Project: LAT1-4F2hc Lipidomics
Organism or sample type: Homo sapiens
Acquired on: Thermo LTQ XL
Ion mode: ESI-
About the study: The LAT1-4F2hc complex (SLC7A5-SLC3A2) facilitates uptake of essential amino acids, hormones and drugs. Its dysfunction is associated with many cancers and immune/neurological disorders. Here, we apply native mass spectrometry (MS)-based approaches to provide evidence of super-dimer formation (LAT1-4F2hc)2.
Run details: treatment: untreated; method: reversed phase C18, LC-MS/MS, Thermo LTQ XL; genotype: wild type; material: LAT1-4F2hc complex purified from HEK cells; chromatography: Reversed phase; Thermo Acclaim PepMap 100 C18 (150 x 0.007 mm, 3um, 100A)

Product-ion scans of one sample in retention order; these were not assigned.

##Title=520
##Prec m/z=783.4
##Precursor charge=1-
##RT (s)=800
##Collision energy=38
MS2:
[737.4, 100]
[714.6, 5]
[646.6, 7]

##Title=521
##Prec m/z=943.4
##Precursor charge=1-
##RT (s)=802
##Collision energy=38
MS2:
[897.4, 100]
[896.8, 11]
[875.6, 4]
[839.5, 2]
[806.4, 2]

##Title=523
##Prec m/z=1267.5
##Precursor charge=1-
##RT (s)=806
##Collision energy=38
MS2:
[1231.6, 25]
[1230.7, 13]
[1229.6, 34]
[1209.7, 37]
[1208.6, 17]
[1207.7, 100]
[1206.9, 26]
[1145.7, 80]
[1105.7, 31]
[1105.0, 25]
[1088.0, 22]
[1087.3, 74]
[1086.1, 20]
[1001.6, 13]

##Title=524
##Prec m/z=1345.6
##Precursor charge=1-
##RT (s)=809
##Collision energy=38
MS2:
[1309.6, 58]
[1308.3, 34]
[1307.4, 100]
[1299.1, 10]
[1287.6, 27]
[1286.7, 10]
[1229.6, 17]
[1227.4, 13]
[1225.7, 11]
[1223.0, 12]
[1183.6, 15]
[1165.6, 13]
[1164.6, 16]
[1020.7, 9]

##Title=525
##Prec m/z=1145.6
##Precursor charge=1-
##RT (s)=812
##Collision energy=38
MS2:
[984.6, 3]
[983.5, 58]
[966.5, 6]
[965.5, 100]
[821.4, 18]
[803.4, 24]
[785.5, 7]
[641.4, 3]

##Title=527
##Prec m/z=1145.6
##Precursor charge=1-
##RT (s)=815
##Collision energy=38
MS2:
[984.6, 4]
[983.5, 61]
[966.5, 6]
[965.5, 100]
[821.4, 17]
[803.5, 22]
[785.4, 6]
[641.4, 3]

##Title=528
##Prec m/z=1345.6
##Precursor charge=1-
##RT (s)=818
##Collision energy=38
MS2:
[1330.3, 17]
[1327.5, 20]
[1309.7, 57]
[1308.7, 49]
[1307.6, 100]
[1306.6, 30]
[1305.5, 24]
[1287.4, 39]
[1285.5, 13]
[1229.7, 43]
[1228.0, 21]
[1227.2, 30]
[1185.6, 12]
[1164.6, 11]

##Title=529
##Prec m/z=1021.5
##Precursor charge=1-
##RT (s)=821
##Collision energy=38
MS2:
[984.5, 3]
[975.1, 100]
[840.5, 3]
[839.5, 9]

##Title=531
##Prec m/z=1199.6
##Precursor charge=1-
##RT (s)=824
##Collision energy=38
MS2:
[1163.6, 100]

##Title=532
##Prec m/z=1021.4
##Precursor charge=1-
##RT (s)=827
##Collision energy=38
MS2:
[985.6, 2]
[984.6, 3]
[983.5, 2]
[975.2, 100]
[974.6, 23]
[840.5, 4]
[839.5, 13]

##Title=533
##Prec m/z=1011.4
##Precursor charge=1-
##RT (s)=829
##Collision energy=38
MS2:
[975.5, 2]
[974.6, 3]
[965.2, 100]
[964.6, 19]
[875.4, 4]
[839.5, 2]

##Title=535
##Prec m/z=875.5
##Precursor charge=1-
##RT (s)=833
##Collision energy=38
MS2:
[839.5, 100]

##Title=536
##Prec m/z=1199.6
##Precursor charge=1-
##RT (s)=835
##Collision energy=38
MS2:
[1163.5, 100]

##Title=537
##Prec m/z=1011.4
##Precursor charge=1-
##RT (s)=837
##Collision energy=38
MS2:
[965.1, 100]
[875.4, 4]

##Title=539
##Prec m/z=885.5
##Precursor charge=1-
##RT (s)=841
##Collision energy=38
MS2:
[839.5, 100]

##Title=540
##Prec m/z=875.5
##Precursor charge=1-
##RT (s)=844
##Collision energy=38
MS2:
[839.5, 100]

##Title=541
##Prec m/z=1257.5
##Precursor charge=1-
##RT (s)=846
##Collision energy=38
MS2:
[1221.4, 100]
[1199.5, 10]
[1185.5, 3]
[1163.7, 11]
[1077.7, 3]

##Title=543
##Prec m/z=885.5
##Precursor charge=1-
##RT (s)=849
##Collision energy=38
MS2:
[839.5, 100]

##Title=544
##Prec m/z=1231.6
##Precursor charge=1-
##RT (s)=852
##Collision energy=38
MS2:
[1194.6, 5]
[1193.6, 3]
[1192.6, 10]
[1185.5, 100]
[1184.2, 11]
[1163.5, 67]

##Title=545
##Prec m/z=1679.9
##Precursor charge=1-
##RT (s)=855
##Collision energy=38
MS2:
[840.5, 2]
[839.5, 100]

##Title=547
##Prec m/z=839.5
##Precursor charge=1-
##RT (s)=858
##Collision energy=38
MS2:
[677.4, 100]
[659.3, 5]
[623.5, 4]
[443.2, 3]
[323.1, 6]
[281.2, 4]
[263.2, 3]

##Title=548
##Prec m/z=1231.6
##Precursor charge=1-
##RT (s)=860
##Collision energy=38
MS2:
[1194.6, 3]
[1192.6, 7]
[1185.5, 100]
[1184.2, 10]
[1183.6, 2]
[1163.6, 68]
[1094.2, 3]

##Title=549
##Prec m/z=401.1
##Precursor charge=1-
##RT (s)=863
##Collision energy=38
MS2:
[381.1, 7]
[323.0, 3]
[311.0, 100]
[309.1, 27]
[233.0, 4]
[231.1, 3]
[229.1, 2]
[225.0, 6]
[175.0, 24]
[155.0, 6]
[133.0, 10]

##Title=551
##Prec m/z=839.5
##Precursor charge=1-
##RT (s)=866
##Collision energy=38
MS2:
[677.5, 100]
[659.4, 4]
[623.5, 3]
[443.3, 2]
[323.2, 5]
[281.1, 4]
[263.2, 2]

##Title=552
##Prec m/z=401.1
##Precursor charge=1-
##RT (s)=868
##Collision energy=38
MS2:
[381.0, 7]
[328.6, 3]
[323.1, 3]
[311.1, 100]
[309.1, 26]
[233.1, 4]
[231.0, 3]
[229.0, 2]
[225.0, 6]
[175.1, 23]
[155.0, 6]
[133.0, 9]

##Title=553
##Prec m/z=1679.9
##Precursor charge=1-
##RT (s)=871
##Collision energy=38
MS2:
[840.4, 3]
[839.4, 100]

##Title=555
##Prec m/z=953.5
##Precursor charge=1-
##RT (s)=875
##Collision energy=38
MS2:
[907.2, 100]
[839.5, 2]

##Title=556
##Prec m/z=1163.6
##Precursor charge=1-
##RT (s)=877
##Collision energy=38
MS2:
[1002.6, 7]
[1001.5, 64]
[984.5, 11]
[983.5, 100]
[839.5, 19]
[822.6, 2]
[821.5, 26]
[803.4, 5]

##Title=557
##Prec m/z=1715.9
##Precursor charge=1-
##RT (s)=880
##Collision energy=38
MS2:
[1702.0, 37]
[1700.1, 54]
[1699.2, 100]
[1684.4, 36]
[1683.6, 78]
[1682.7, 39]
[1679.8, 12]
[1679.1, 32]
[1677.3, 19]
[1668.6, 41]
[1662.1, 13]
[1661.3, 19]
[875.5, 72]
[839.6, 18]

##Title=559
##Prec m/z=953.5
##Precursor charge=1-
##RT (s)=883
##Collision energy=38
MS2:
[907.2, 100]
[839.6, 2]

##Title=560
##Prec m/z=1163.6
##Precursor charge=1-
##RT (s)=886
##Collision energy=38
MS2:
[1002.6, 7]
[1001.5, 60]
[984.5, 11]
[983.5, 100]
[909.5, 2]
[839.5, 16]
[822.6, 2]
[821.5, 24]
[803.4, 5]

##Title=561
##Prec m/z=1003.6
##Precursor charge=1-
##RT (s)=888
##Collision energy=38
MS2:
[957.4, 13]
[956.4, 9]
[842.5, 14]
[841.5, 62]
[824.5, 20]
[823.5, 100]
[680.6, 4]
[679.5, 19]
[662.5, 4]
[661.5, 17]
[644.5, 2]
[643.5, 10]
[323.3, 2]

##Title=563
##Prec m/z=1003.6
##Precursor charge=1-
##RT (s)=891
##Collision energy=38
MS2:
[957.2, 11]
[956.3, 5]
[842.5, 15]
[841.5, 65]
[824.5, 23]
[823.5, 100]
[680.6, 4]
[679.5, 20]
[662.5, 5]
[661.4, 18]
[644.6, 2]
[643.5, 11]
[499.3, 2]
[323.4, 2]

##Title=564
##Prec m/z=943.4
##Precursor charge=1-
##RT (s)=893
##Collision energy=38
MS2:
[897.4, 100]
[875.5, 4]

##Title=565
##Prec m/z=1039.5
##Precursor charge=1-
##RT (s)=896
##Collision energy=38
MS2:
[1003.5, 100]

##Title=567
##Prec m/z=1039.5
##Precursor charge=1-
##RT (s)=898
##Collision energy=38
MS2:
[1003.5, 100]

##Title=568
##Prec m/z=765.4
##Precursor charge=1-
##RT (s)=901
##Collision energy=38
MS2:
[727.3, 3]
[719.4, 100]

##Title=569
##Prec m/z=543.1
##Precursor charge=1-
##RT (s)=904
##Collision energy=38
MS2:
[523.0, 87]
[465.1, 100]
[463.0, 8]
[449.1, 12]
[445.0, 59]
[387.1, 72]
[385.0, 7]
[367.0, 61]
[309.0, 24]
[307.1, 6]
[289.0, 60]
[269.0, 8]
[241.0, 5]
[231.0, 13]

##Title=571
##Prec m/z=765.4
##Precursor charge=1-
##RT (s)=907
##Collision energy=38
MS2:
[727.3, 2]
[719.4, 100]

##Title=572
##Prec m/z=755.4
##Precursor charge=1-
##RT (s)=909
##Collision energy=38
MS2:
[719.4, 100]

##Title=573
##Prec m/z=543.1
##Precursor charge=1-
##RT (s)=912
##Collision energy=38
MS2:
[523.0, 100]
[474.8, 8]
[465.1, 99]
[463.1, 8]
[449.0, 32]
[445.0, 62]
[387.0, 74]
[385.0, 7]
[367.0, 68]
[309.1, 24]
[307.0, 8]
[289.0, 61]
[269.0, 8]
[231.0, 14]

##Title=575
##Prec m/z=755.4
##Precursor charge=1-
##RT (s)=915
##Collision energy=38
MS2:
[719.4, 100]

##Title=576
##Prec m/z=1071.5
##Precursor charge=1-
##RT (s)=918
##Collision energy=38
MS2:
[1025.5, 93]
[1003.5, 100]

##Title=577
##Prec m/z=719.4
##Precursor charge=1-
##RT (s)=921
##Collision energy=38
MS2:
[682.7, 6]
[650.8, 7]
[582.7, 7]
[557.4, 100]
[323.1, 2]

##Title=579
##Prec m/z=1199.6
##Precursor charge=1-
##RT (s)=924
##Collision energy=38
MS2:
[1163.6, 100]

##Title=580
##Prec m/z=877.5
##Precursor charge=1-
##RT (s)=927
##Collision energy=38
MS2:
[841.5, 100]
[840.7, 20]
[839.6, 10]

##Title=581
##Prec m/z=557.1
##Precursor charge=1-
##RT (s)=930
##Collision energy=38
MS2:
[387.0, 26]
[367.0, 100]
[347.0, 4]
[327.0, 3]
[309.0, 8]
[289.0, 9]
[269.0, 5]
[249.0, 3]
[241.0, 9]
[235.0, 3]
[233.0, 16]
[231.0, 10]
[175.0, 4]
[171.0, 3]

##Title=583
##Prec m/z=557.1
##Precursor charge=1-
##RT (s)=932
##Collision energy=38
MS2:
[387.0, 25]
[367.0, 100]
[347.0, 5]
[327.1, 3]
[309.1, 9]
[289.0, 10]
[269.0, 5]
[253.0, 3]
[249.0, 3]
[241.0, 9]
[233.0, 16]
[231.0, 10]
[175.1, 4]
[171.1, 3]

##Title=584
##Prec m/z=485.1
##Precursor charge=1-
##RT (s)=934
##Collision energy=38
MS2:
[469.1, 6]
[387.0, 100]
[309.0, 6]

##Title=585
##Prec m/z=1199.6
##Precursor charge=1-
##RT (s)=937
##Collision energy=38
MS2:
[1163.6, 100]

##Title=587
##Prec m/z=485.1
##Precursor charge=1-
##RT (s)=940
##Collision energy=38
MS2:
[469.1, 6]
[387.0, 100]
[309.1, 6]

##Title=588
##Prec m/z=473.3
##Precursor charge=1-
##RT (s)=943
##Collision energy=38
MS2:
[459.3, 5]
[458.3, 44]
[457.3, 100]
[444.3, 3]
[443.3, 12]
[429.4, 3]
[404.8, 3]
[401.2, 3]
[346.7, 2]
[336.8, 3]
[267.1, 13]
[206.2, 8]
[205.2, 64]

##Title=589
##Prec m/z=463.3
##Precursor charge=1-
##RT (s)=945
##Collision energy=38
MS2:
[447.3, 8]
[445.3, 4]
[419.3, 15]
[394.7, 5]
[391.3, 4]
[336.7, 5]
[333.2, 14]
[319.3, 11]
[289.2, 49]
[276.1, 5]
[245.3, 7]
[232.1, 100]
[204.2, 12]
[203.1, 12]

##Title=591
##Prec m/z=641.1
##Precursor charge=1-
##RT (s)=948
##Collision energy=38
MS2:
[625.1, 9]
[543.1, 100]

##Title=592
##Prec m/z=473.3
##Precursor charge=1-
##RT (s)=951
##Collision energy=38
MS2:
[459.4, 4]
[458.3, 45]
[457.3, 100]
[444.3, 3]
[443.3, 12]
[429.3, 4]
[401.3, 3]
[336.8, 2]
[267.1, 13]
[206.2, 8]
[205.2, 63]

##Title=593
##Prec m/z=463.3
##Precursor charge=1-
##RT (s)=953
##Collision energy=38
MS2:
[447.4, 9]
[445.4, 5]
[419.3, 16]
[391.3, 5]
[365.0, 5]
[336.8, 6]
[333.2, 16]
[319.3, 11]
[289.2, 49]
[276.1, 5]
[245.3, 6]
[232.1, 100]
[204.1, 13]
[203.1, 13]

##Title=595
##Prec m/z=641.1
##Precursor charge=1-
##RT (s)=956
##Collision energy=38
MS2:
[625.1, 9]
[543.1, 100]

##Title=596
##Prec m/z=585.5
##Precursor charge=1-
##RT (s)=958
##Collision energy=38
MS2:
[567.3, 9]
[549.2, 6]
[541.5, 16]
[539.4, 4]
[517.0, 78]
[516.3, 13]
[459.0, 13]
[457.3, 4]
[449.0, 35]
[415.4, 6]
[405.3, 10]
[306.7, 5]
[255.3, 100]
[238.9, 6]

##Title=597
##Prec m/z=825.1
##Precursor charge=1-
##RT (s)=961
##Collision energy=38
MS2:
[796.3, 3]
[329.1, 100]
[309.1, 5]

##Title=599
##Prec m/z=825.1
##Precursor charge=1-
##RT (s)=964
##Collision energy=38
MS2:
[796.6, 3]
[699.1, 2]
[329.1, 100]
[309.0, 6]

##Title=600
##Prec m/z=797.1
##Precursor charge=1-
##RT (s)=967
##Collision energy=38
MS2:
[738.5, 10]
[729.1, 33]
[728.3, 33]
[727.6, 7]
[680.4, 13]
[678.5, 8]
[670.7, 9]
[661.0, 9]
[660.2, 18]
[562.6, 12]
[560.7, 8]
[518.1, 7]
[329.1, 100]
[309.2, 7]

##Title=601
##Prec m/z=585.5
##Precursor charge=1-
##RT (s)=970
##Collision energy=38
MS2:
[567.4, 7]
[549.2, 5]
[542.4, 4]
[541.3, 14]
[516.9, 100]
[459.2, 7]
[449.1, 51]
[448.4, 6]
[405.3, 10]
[313.4, 4]
[306.9, 6]
[281.3, 16]
[255.3, 45]
[239.0, 6]

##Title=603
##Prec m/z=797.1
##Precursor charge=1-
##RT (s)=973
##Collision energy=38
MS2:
[728.7, 31]
[699.2, 5]
[680.5, 6]
[679.7, 2]
[678.5, 4]
[670.8, 3]
[661.0, 4]
[660.3, 7]
[562.6, 7]
[560.5, 3]
[518.7, 3]
[450.6, 2]
[329.1, 100]
[309.1, 5]

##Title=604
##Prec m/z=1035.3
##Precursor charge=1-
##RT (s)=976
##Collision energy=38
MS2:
[989.3, 84]
[988.3, 77]
[967.2, 66]
[966.6, 65]
[966.0, 96]
[908.3, 46]
[907.3, 21]
[899.5, 64]
[898.6, 100]
[897.8, 50]
[840.6, 19]
[839.5, 24]
[778.7, 19]
[329.1, 32]

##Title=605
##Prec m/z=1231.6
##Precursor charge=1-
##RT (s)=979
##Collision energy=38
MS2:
[1185.5, 100]
[1163.6, 65]

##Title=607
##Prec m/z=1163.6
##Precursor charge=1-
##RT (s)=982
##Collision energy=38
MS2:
[1002.6, 8]
[1001.5, 60]
[984.5, 12]
[983.5, 100]
[839.5, 18]
[822.6, 3]
[821.4, 24]
[803.5, 5]

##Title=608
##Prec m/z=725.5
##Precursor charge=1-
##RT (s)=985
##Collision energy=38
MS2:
[707.4, 20]
[689.3, 9]
[682.3, 44]
[681.3, 100]
[679.5, 90]
[667.3, 9]
[657.3, 30]
[655.4, 7]
[588.7, 12]
[447.4, 13]
[446.7, 17]
[411.4, 6]
[284.4, 8]
[283.4, 7]

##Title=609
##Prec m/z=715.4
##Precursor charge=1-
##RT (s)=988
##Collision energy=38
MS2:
[679.4, 100]

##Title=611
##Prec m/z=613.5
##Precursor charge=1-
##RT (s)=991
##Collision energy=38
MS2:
[255.3, 100]

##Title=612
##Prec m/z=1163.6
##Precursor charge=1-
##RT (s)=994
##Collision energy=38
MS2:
[1002.6, 7]
[1001.5, 63]
[984.6, 11]
[983.5, 100]
[839.5, 18]
[822.5, 3]
[821.4, 24]
[803.5, 4]

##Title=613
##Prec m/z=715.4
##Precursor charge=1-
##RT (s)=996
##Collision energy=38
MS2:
[679.4, 100]
[647.2, 2]
[646.3, 3]
[578.8, 3]

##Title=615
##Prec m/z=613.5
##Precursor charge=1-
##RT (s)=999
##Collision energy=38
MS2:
[544.9, 3]
[255.2, 100]

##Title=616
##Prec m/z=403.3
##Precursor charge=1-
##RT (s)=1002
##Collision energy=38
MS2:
[387.3, 100]
[385.4, 24]
[359.3, 39]
[347.3, 7]
[346.2, 13]
[331.4, 7]
[313.1, 10]
[311.2, 7]
[305.1, 19]
[276.7, 12]
[266.7, 9]
[227.1, 9]
[221.1, 24]
[149.0, 10]

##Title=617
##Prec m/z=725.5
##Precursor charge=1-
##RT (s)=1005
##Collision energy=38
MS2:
[682.3, 2]
[681.3, 8]
[679.3, 2]
[656.8, 5]
[609.2, 3]
[588.8, 6]
[458.4, 4]
[457.4, 3]
[446.6, 4]
[285.3, 12]
[284.3, 94]
[283.3, 100]

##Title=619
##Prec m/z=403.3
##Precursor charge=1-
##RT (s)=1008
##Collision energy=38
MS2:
[387.3, 100]
[385.4, 16]
[359.3, 37]
[347.4, 8]
[346.3, 13]
[335.1, 12]
[331.4, 7]
[313.1, 7]
[311.1, 10]
[305.1, 15]
[276.8, 10]
[267.0, 14]
[221.3, 19]
[149.1, 7]

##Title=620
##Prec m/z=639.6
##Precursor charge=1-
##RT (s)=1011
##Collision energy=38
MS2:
[621.5, 12]
[595.4, 15]
[593.4, 6]
[579.2, 15]
[571.7, 14]
[570.7, 91]
[569.9, 9]
[553.3, 6]
[512.9, 18]
[510.8, 10]
[502.7, 92]
[417.0, 8]
[366.7, 8]
[281.3, 100]

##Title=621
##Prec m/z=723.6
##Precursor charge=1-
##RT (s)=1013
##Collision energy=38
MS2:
[679.4, 3]
[655.0, 5]
[586.9, 5]
[457.5, 5]
[444.7, 2]
[284.3, 6]
[283.3, 100]

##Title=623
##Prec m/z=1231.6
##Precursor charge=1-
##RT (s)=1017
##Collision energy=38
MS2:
[1185.5, 100]
[1163.6, 66]

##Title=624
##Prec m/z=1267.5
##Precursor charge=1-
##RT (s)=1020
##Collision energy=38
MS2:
[1248.9, 67]
[1242.4, 57]
[1240.1, 51]
[1230.4, 45]
[1208.2, 42]
[1198.8, 100]
[1131.2, 49]
[1105.6, 38]
[1045.6, 78]
[1044.4, 95]
[1025.0, 53]
[991.8, 56]
[990.6, 52]
[698.4, 49]

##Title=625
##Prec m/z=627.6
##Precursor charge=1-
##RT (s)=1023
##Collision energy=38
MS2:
[609.4, 9]
[607.0, 7]
[583.5, 14]
[559.5, 28]
[558.7, 100]
[558.0, 20]
[500.9, 21]
[499.0, 7]
[491.9, 10]
[490.6, 84]
[422.8, 5]
[354.9, 6]
[280.8, 6]
[269.3, 22]

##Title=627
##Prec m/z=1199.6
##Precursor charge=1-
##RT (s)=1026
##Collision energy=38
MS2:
[1163.5, 100]

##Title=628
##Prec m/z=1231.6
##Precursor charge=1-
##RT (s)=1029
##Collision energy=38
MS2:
[1185.5, 100]
[1163.5, 67]

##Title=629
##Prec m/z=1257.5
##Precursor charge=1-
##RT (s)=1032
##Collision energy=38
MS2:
[1221.6, 100]
[1220.9, 10]
[1199.6, 10]
[1185.6, 4]
[1163.6, 12]

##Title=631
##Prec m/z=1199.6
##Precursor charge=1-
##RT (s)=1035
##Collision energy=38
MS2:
[1163.5, 100]

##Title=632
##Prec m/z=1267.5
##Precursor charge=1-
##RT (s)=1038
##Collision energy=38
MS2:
[1252.8, 13]
[1247.8, 30]
[1231.7, 18]
[1230.6, 11]
[1222.8, 11]
[1221.8, 40]
[1220.6, 76]
[1198.5, 20]
[1183.0, 11]
[1165.6, 10]
[1130.8, 11]
[1071.5, 58]
[1070.6, 100]
[1044.7, 14]

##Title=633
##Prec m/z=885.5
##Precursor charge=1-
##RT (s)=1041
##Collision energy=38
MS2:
[867.7, 4]
[849.2, 3]
[839.6, 100]
[838.8, 13]
[817.9, 7]
[816.7, 81]
[816.1, 11]
[758.6, 12]
[748.9, 45]
[748.2, 15]
[680.8, 11]
[612.6, 8]
[578.6, 9]
[510.6, 6]

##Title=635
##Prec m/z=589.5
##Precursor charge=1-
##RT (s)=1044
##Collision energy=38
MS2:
[521.0, 2]
[284.3, 2]
[283.3, 100]

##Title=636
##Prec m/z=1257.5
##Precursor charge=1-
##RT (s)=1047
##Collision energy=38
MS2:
[1221.4, 100]
[1199.4, 9]
[1185.6, 3]
[1163.7, 10]

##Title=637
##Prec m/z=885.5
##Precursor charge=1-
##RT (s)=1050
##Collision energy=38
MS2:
[866.3, 4]
[839.4, 100]
[826.7, 4]
[825.5, 4]
[817.7, 8]
[816.8, 77]
[816.2, 23]
[758.8, 12]
[748.8, 64]
[680.9, 8]
[612.9, 9]
[578.6, 9]
[521.0, 5]
[510.7, 9]

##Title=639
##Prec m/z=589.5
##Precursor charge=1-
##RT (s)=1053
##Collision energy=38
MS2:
[545.4, 2]
[284.3, 2]
[283.3, 100]

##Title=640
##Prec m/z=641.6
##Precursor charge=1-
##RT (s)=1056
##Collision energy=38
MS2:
[625.8, 8]
[625.0, 11]
[605.3, 9]
[572.9, 14]
[544.0, 10]
[543.1, 100]
[514.9, 14]
[419.1, 8]
[387.3, 9]
[385.1, 13]
[283.3, 27]
[276.9, 6]
[266.8, 13]
[255.3, 10]
